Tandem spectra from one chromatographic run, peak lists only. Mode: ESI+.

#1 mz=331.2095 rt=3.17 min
m/e	Abundance
133.968	6
178.969	8
184.967	12
190.053	7
192.914	7
209.031	9
218.887	7
236.153	7
238.920	6
250.952	5
257.943	12
263.077	6
264.816	6
266.948	10
285.164	12
289.881	6
294.054	7
295.155	12
306.970	6
313.077	7
319.039	6
322.905	7
329.185	14
331.207	100

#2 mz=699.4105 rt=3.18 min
m/e	Abundance
183.148	23
192.075	12
192.877	10
211.136	11
211.156	11
214.838	10
215.140	10
217.062	10
224.119	11
229.156	16
229.931	10
230.007	10
233.128	17
261.096	14
261.121	14
372.722	10
374.203	18
443.274	12
451.460	10
471.265	27
472.277	12
518.630	12
524.621	10
556.975	11
574.072	11
582.958	11
584.350	39
585.349	29
586.329	20
621.989	14
622.040	15
643.244	11
644.022	20
695.310	12
697.444	10
699.408	100

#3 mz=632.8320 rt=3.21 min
m/e	Abundance
86.095	10
160.120	7
180.018	8
181.054	8
187.141	29
215.145	16
218.127	8
226.118	29
228.136	11
229.154	100
233.092	13
262.995	10
301.196	9
323.982	8
335.905	7
339.907	9
362.206	13
381.772	12
400.443	10
448.185	10
462.275	8
476.212	9
480.964	8
482.812	8
486.311	9
500.708	8
521.060	8
522.187	8
535.620	8
575.284	9
589.314	8
593.013	8
605.177	8
613.550	8
622.023	10
632.838	8

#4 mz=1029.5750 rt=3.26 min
m/e	Abundance
146.086	11
146.096	14
183.148	46
190.043	8
239.112	9
240.103	10
242.106	10
247.103	10
257.123	28
257.168	12
285.156	11
309.157	9
337.118	8
420.759	12
422.241	10
450.228	11
467.264	9
495.281	10
545.941	8
549.287	12
563.930	10
565.571	12
566.339	12
567.358	9
570.028	8
629.374	11
667.478	10
751.407	19
773.454	34
774.457	17
829.289	9
926.591	9
953.007	8
987.666	10
1011.550	11
1029.569	100

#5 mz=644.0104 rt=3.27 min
m/e	Abundance
124.116	8
147.047	5
207.118	6
220.027	5
229.123	10
238.047	7
250.974	6
275.177	6
287.135	6
290.952	6
305.080	7
306.116	8
311.000	5
324.030	8
364.791	6
379.002	5
379.026	5
399.107	5
399.396	8
405.850	5
422.884	6
458.860	6
490.903	6
496.234	6
538.617	7
546.323	7
571.177	5
598.623	6
602.021	15
603.012	8
609.268	6
623.834	7
636.300	6
641.011	8
641.476	5
644.016	100

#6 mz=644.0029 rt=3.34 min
m/e	Abundance
129.093	8
159.022	8
187.110	5
227.052	6
246.030	5
271.204	6
281.223	6
287.903	6
304.134	6
310.177	6
337.838	6
353.002	5
395.468	6
397.028	8
399.755	8
404.076	7
429.150	6
450.168	8
468.261	6
472.078	6
489.692	6
495.735	7
521.213	5
533.072	7
538.660	11
541.048	7
570.127	6
571.309	6
589.151	6
602.029	12
614.114	7
626.961	6
640.848	8
641.523	14
642.314	10
644.011	100

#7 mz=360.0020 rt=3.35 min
m/e	Abundance
98.983	48
137.009	25
146.116	45
156.136	35
158.074	28
171.083	35
181.016	48
193.036	28
238.038	42
244.920	34
248.935	40
251.906	37
257.020	37
257.040	31
273.197	45
274.184	29
276.952	45
276.987	100
277.020	32
285.123	35
291.199	68
301.049	52
301.139	31
307.913	38
316.195	31
321.209	28
325.069	48
327.920	38
331.109	38
331.985	40
342.744	37
344.269	48
345.271	38
351.080	43
358.130	31

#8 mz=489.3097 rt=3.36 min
m/e	Abundance
86.094	12
116.068	11
120.086	9
145.027	12
170.023	9
173.130	6
200.188	6
211.147	10
231.116	8
235.041	7
242.972	8
262.994	11
263.140	100
264.146	13
275.009	9
276.090	7
285.954	7
289.002	9
303.126	7
311.025	7
320.115	13
345.171	8
350.058	8
361.148	9
366.973	7
379.237	8
403.165	7
417.057	7
425.074	7
435.131	10
436.364	9
454.054	10
474.181	8
475.256	9
487.532	7
489.309	17

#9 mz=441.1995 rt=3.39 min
m/e	Abundance
84.959	16
101.061	9
145.027	22
159.025	6
177.054	100
195.018	6
244.832	7
248.123	10
257.129	7
259.125	6
265.155	20
266.108	8
266.150	10
280.139	9
280.826	14
288.984	8
291.132	17
304.104	8
320.704	14
322.196	8
339.221	12
350.943	6
352.809	7
354.148	8
357.722	7
377.225	9
382.272	7
397.891	10
400.858	9
402.025	10
406.022	8
414.986	8
416.038	7
424.975	7
437.204	8
441.204	46

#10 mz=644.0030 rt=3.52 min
m/e	Abundance
86.097	6
101.093	6
177.058	7
203.102	6
212.005	6
219.076	6
229.157	6
230.153	6
234.977	6
235.159	10
248.933	6
255.095	7
265.973	6
267.964	7
295.077	8
307.085	6
314.180	6
340.157	6
352.012	7
400.829	6
422.080	6
425.433	6
427.044	6
427.324	6
432.747	6
489.893	6
533.423	7
548.804	6
562.735	7
588.312	6
596.671	6
599.986	8
601.956	6
637.988	6
641.437	6
644.012	100

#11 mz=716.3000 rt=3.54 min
m/e	Abundance
105.875	5
143.115	4
162.055	4
238.047	4
311.119	3
366.879	3
369.237	4
390.211	4
398.134	4
407.755	5
453.007	5
457.299	3
460.675	4
473.251	3
475.193	3
489.284	4
500.214	5
505.605	5
536.233	21
538.006	3
538.206	5
554.244	27
555.255	15
572.258	4
578.148	5
607.956	4
618.256	4
622.047	4
634.142	3
643.648	4
662.399	6
678.007	4
697.999	4
708.947	4
712.291	4
716.300	100

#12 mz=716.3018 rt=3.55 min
m/e	Abundance
139.056	6
145.048	8
164.078	6
241.020	6
248.023	6
404.201	6
418.040	6
428.760	7
446.169	7
490.530	7
494.579	7
496.051	7
499.829	6
500.219	23
501.226	12
506.472	7
518.218	10
519.222	11
536.233	37
537.238	6
540.226	7
540.298	6
545.862	7
546.194	6
547.989	7
554.194	7
554.247	68
555.245	19
558.237	7
609.447	7
624.478	6
638.300	6
683.255	7
712.876	6
713.301	7
716.296	100

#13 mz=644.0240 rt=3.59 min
m/e	Abundance
85.028	51
110.062	59
140.066	53
200.050	61
223.154	55
229.117	65
246.916	57
251.146	55
281.092	47
293.082	53
297.267	69
336.144	86
347.078	55
364.055	53
370.374	53
377.678	80
397.877	51
403.335	57
406.087	51
416.949	47
423.073	53
458.258	53
490.945	53
515.537	57
523.168	61
557.111	78
582.611	100
587.649	61
588.901	69
593.075	71
597.971	59
607.563	55
616.303	51
626.038	49
634.345	76
641.505	73

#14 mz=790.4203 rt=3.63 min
m/e	Abundance
116.069	7
171.107	9
227.144	7
227.186	8
233.149	10
255.179	7
270.031	9
319.242	19
337.255	38
412.285	50
413.292	25
426.212	8
430.295	35
431.294	12
445.985	8
448.310	32
449.309	9
466.316	100
467.320	53
467.430	7
468.327	16
477.233	9
499.836	8
545.906	8
574.738	7
592.187	7
594.039	10
611.868	7
628.358	21
644.019	10
672.126	7
677.327	9
742.604	7
747.912	9
747.988	11
788.372	14

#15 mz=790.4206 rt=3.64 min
m/e	Abundance
140.047	8
158.080	18
192.026	8
199.144	11
232.915	8
246.077	7
268.015	7
273.710	9
284.202	9
309.965	12
337.257	20
338.257	9
412.281	36
413.287	29
427.836	8
430.256	11
430.296	59
431.294	13
448.309	8
466.320	100
468.520	8
472.511	8
510.607	9
537.735	9
567.370	10
571.793	8
576.109	8
622.021	11
628.343	12
629.380	12
656.234	8
663.969	9
684.709	10
714.699	8
729.951	10
768.003	8

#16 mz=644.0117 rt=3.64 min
m/e	Abundance
85.027	6
99.045	6
120.083	10
148.042	8
187.077	7
239.752	8
243.932	6
247.033	12
269.053	6
287.147	6
313.151	7
315.177	7
394.058	6
396.208	6
400.862	9
407.933	6
429.830	7
431.230	8
441.814	6
446.268	6
477.992	10
480.815	6
507.129	8
512.461	6
536.996	6
571.658	6
572.915	6
588.299	7
598.653	6
601.779	6
602.036	14
606.042	8
621.331	8
641.011	6
641.508	7
644.015	100

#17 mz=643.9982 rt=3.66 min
m/e	Abundance
164.106	39
187.089	30
189.103	34
252.106	39
270.156	36
277.138	30
299.120	39
309.068	38
333.691	32
364.030	34
384.926	42
423.083	33
467.089	39
479.085	32
496.567	51
516.746	32
546.817	32
547.146	33
549.125	37
553.263	36
561.558	34
565.438	32
565.565	41
565.726	37
572.291	37
602.020	100
617.964	34
620.230	34
620.962	33
622.032	37
624.733	42
626.453	38
631.501	43
635.755	43
640.400	32
641.935	36

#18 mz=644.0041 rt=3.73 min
m/e	Abundance
84.043	6
124.938	5
185.132	7
191.077	7
199.150	5
217.098	7
220.114	6
232.949	8
244.094	6
249.078	8
250.080	6
286.045	8
287.954	6
313.065	6
346.912	6
359.012	7
371.121	7
409.413	8
414.997	6
436.977	7
455.988	7
504.987	7
520.793	9
524.074	7
532.856	7
534.195	8
539.983	8
540.235	8
554.256	10
555.036	7
580.554	10
600.927	6
608.326	7
609.515	10
622.726	7
644.013	100

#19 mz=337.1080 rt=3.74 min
m/e	Abundance
122.024	29
174.984	30
177.121	32
182.093	35
212.865	33
221.071	58
236.908	42
237.088	26
240.035	38
242.735	36
252.995	47
303.051	32
306.107	36
313.216	100
326.110	45
330.910	36
331.216	76
332.195	26

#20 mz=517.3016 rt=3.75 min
m/e	Abundance
119.086	5
126.021	15
131.083	4
157.099	5
171.118	7
177.055	5
183.119	4
185.136	4
187.147	4
199.151	8
208.064	8
209.133	6
210.139	4
211.146	5
212.153	4
213.164	6
215.180	5
227.142	7
227.180	7
228.143	6
262.110	4
265.200	4
281.195	4
319.242	7
320.241	4
337.212	4
337.254	42
338.257	8
462.268	100
463.269	22
464.269	10
480.278	30
481.291	10
482.278	7
498.286	11
499.297	8

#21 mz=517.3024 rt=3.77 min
m/e	Abundance
126.022	19
133.101	3
145.100	3
157.100	7
159.117	6
161.135	5
163.113	3
171.119	4
183.118	3
186.138	3
187.150	7
197.134	3
199.150	10
200.159	2
208.065	9
209.132	9
211.148	4
213.161	7
214.169	4
227.144	18
229.157	3
239.184	3
241.195	6
319.243	6
321.239	2
337.253	28
338.253	7
462.198	5
462.268	100
463.270	42
464.269	9
480.276	31
481.275	10
482.276	5
498.284	15
499.289	3

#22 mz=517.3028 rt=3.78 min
m/e	Abundance
126.023	22
131.085	2
145.099	4
147.117	6
157.101	5
159.118	6
161.129	3
169.103	4
173.132	2
183.117	5
185.132	3
187.149	4
199.148	6
208.063	10
209.132	5
213.164	9
214.172	3
227.144	7
227.181	5
239.178	3
241.159	3
241.197	2
243.173	3
253.195	3
288.129	2
319.242	7
337.252	29
338.258	8
462.268	100
463.273	21
464.267	7
480.277	29
481.284	10
482.288	5
498.284	12
499.295	3

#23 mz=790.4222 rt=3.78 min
m/e	Abundance
120.079	10
175.115	9
185.134	9
212.126	8
227.144	13
227.177	21
301.120	12
319.239	12
336.069	12
337.258	25
338.257	12
383.840	8
410.134	8
412.283	100
413.284	9
414.352	9
430.290	38
431.326	9
453.082	9
463.276	9
466.315	62
467.311	11
467.353	10
554.253	19
629.386	16
634.953	9
669.977	9
670.557	11
671.480	11
691.538	12
708.105	9
712.339	9
787.493	8
787.586	11
788.264	10
790.425	16

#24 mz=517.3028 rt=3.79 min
m/e	Abundance
126.022	12
127.023	2
133.102	3
145.101	2
159.119	4
161.133	2
169.102	5
171.117	5
172.114	2
183.117	3
185.134	4
187.147	4
199.149	9
208.065	9
209.129	3
211.152	4
213.164	7
225.161	3
227.146	10
227.177	5
228.186	2
255.210	2
319.239	6
320.248	2
337.254	28
338.257	9
368.192	2
462.267	100
463.270	24
464.264	8
480.279	32
481.284	10
482.280	2
498.287	8
499.290	5

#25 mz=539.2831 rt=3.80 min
m/e	Abundance
86.057	11
147.117	14
148.004	100
150.008	20
161.130	10
171.111	13
189.130	12
215.013	10
219.063	12
283.001	11
302.156	12
305.057	15
330.085	13
337.249	16
359.224	10
393.091	11
395.185	11
395.257	52
413.264	41
428.105	12
431.280	14
445.005	11
457.178	13
463.078	12
484.250	67
500.221	21
500.762	15
502.262	41
514.135	11
516.891	12
520.237	21
520.273	63
525.281	13
536.227	12
537.235	11
539.287	47

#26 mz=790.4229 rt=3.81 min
m/e	Abundance
136.118	8
140.066	9
151.111	10
158.083	8
168.040	13
183.080	9
185.055	14
213.164	9
255.180	10
299.157	9
301.761	12
319.240	11
337.255	33
338.253	17
339.266	9
393.412	8
412.286	70
413.283	18
430.298	52
431.289	12
432.312	10
448.304	34
449.311	18
466.321	100
467.239	10
467.317	28
468.337	9
472.951	8
570.044	8
600.502	11
611.132	8
614.214	8
658.776	10
693.186	8
723.116	10
764.723	10

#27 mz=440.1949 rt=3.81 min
m/e	Abundance
85.032	9
98.057	8
117.033	14
120.081	8
135.046	12
139.073	9
140.068	7
169.095	8
171.049	6
177.010	8
177.053	100
177.931	6
178.060	6
183.102	10
196.067	9
201.050	12
217.021	7
233.922	9
265.098	8
271.049	7
287.681	7
291.062	8
291.196	9
293.906	9
334.211	8
338.170	9
356.071	10
363.022	15
393.234	7
417.095	7
422.166	10
423.143	7
428.660	8
432.877	7
436.014	12
438.254	16

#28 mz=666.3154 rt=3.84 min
m/e	Abundance
177.036	5
189.121	5
220.200	5
222.088	5
228.138	6
255.067	5
258.887	5
265.115	5
282.926	5
340.264	5
364.270	5
412.293	6
430.299	5
442.252	7
446.179	6
464.285	7
465.291	17
466.288	6
466.315	5
468.234	7
469.257	6
486.249	26
487.260	9
502.225	6
504.267	59
504.374	5
505.266	12
506.265	7
520.239	13
522.297	6
564.596	5
597.566	5
622.028	12
647.823	5
658.344	5
666.317	100

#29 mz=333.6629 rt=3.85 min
m/e	Abundance
98.975	4
105.070	4
107.084	8
149.063	3
156.054	2
158.998	6
177.009	3
199.147	3
204.219	3
222.088	2
225.101	3
226.112	4
231.130	3
233.151	3
244.133	12
253.135	12
255.145	3
262.147	4
264.145	3
265.134	4
271.151	3
274.140	3
296.123	3
316.155	6
317.155	3
324.658	60
325.159	21
325.660	6
331.211	3
333.664	100

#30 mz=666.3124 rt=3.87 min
m/e	Abundance
120.088	9
141.019	12
179.059	10
183.134	10
190.075	9
233.170	8
277.121	10
288.979	8
311.132	8
335.940	10
337.110	9
341.140	16
442.264	11
460.245	9
478.446	9
481.568	8
486.253	18
487.512	8
504.258	41
518.235	9
550.570	8
552.282	9
558.862	9
574.460	9
578.363	9
609.462	9
611.286	9
618.033	11
622.022	25
623.030	13
623.902	10
626.293	12
635.736	8
647.195	9
663.842	10
666.317	100

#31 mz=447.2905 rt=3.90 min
m/e	Abundance
136.920	7
159.116	6
173.108	5
182.090	15
187.094	10
198.943	5
203.121	5
214.908	7
217.916	9
218.057	6
250.941	6
252.992	7
266.067	7
292.102	10
295.988	7
316.111	5
322.103	6
324.895	6
331.143	6
332.951	5
335.070	8
355.860	10
366.933	9
378.031	9
385.203	5
397.227	5
404.289	9
409.477	11
411.140	8
421.027	6
426.098	5
428.980	8
430.320	6
431.397	6
445.159	10
447.292	100

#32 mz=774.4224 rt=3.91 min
m/e	Abundance
141.019	6
147.134	6
149.131	16
172.119	6
175.038	6
177.128	8
198.050	5
214.001	5
232.963	8
288.851	7
299.144	7
306.192	6
321.254	8
339.271	16
414.176	6
414.300	100
415.307	15
431.826	5
432.318	53
433.311	30
433.671	6
434.325	7
450.322	58
451.330	18
455.336	6
465.837	6
473.660	6
507.741	6
563.720	7
585.143	7
586.463	7
600.288	9
644.011	8
656.920	11
671.106	6
692.518	6

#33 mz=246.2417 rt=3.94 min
m/e	Abundance
88.074	12
111.044	3
116.998	5
118.085	4
140.986	6
144.985	6
190.026	4
206.955	4
208.998	6
214.928	3
227.182	3
228.233	13
229.236	8
236.036	8
242.891	3
246.246	100

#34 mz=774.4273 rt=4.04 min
m/e	Abundance
149.130	9
158.081	4
159.116	4
161.134	4
169.105	5
173.109	3
183.115	4
189.121	7
189.162	4
215.099	3
215.181	4
239.174	3
241.201	3
278.179	3
282.094	3
311.285	3
321.261	4
339.270	18
340.273	8
349.198	4
359.249	3
414.196	4
414.299	81
415.302	26
420.193	4
432.310	100
433.314	21
450.318	29
451.320	19
469.562	4
520.850	4
612.368	4
620.718	4
651.338	4
696.988	3
760.667	4

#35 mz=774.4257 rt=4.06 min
m/e	Abundance
149.131	8
160.990	4
172.088	4
175.143	9
229.161	7
254.202	4
257.196	4
321.257	6
322.268	5
339.270	14
345.130	5
371.117	4
381.261	5
392.016	5
407.765	4
414.303	100
415.302	26
424.007	4
432.313	44
433.312	18
434.314	6
435.337	7
445.090	5
450.325	37
451.294	8
451.325	12
556.940	4
558.306	5
568.952	5
610.233	4
625.897	5
632.178	5
641.677	5
661.415	4
691.372	7
698.619	4

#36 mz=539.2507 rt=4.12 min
m/e	Abundance
132.038	11
139.968	10
197.090	8
200.929	11
205.089	13
262.145	10
263.015	9
263.154	8
367.051	13
390.212	10
390.240	10
394.137	8
421.155	9
424.174	15
442.712	9
458.254	9
463.478	9
484.203	16
487.523	11
500.962	10
502.231	28
503.228	17
504.207	16
504.257	36
505.786	10
511.484	10
520.096	8
520.245	100
521.252	26
521.762	12
522.235	17
522.288	11
529.746	10
536.695	9
537.204	10
539.253	77

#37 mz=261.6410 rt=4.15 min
m/e	Abundance
76.040	42
81.067	34
93.071	34
107.092	47
115.053	34
132.085	57
161.060	37
175.093	39
179.093	36
181.072	39
190.769	34
203.110	36
206.114	36
208.103	37
212.152	57
216.173	36
219.112	86
222.138	37
226.120	54
230.096	53
235.772	57
239.177	63
244.135	100
253.138	75
253.199	36
255.111	49
259.122	37

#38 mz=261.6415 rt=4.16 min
m/e	Abundance
81.068	39
93.069	44
101.060	41
105.046	64
117.069	54
127.035	46
131.088	100
151.109	36
154.025	39
161.131	75
161.964	61
171.085	42
183.105	42
184.063	39
186.021	39
186.083	44
195.086	46
202.088	42
216.100	49
239.118	49
243.092	41
244.137	86
251.179	49
253.081	66
253.140	59
255.099	54

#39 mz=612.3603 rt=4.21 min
m/e	Abundance
131.091	3
149.129	4
157.103	5
158.081	7
175.150	5
183.111	5
199.146	4
201.163	5
212.133	4
215.181	7
216.182	3
238.145	3
250.146	3
252.161	3
278.178	3
290.146	3
321.261	5
322.265	4
339.266	16
414.036	3
414.206	4
414.297	100
415.183	3
415.306	22
416.303	7
424.754	3
432.207	3
432.311	65
433.313	20
442.880	3
450.324	6
470.252	3
488.270	3
502.046	3
553.197	3
571.266	3

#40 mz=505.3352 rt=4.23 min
m/e	Abundance
125.098	9
181.021	7
184.077	7
193.083	10
243.939	7
257.167	7
259.086	13
262.923	10
283.082	10
290.001	9
300.175	8
308.157	9
315.177	7
317.146	7
318.073	7
337.146	10
352.975	9
353.253	8
396.225	7
399.129	9
406.906	8
412.102	9
415.108	7
426.208	7
433.094	12
440.246	8
456.872	7
460.281	9
467.066	10
476.026	8
481.076	7
485.577	10
486.060	8
486.249	7
491.305	9
505.336	100

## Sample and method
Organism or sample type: Homo sapiens
MS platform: impact
Preparation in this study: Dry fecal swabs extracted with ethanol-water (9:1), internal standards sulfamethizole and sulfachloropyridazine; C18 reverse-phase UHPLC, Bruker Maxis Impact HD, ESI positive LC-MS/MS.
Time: day 0
Extract: ethanol-water (9:1)
Method: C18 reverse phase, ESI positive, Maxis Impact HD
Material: feces
Clinical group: healthy
Study: Malawi Legume Study
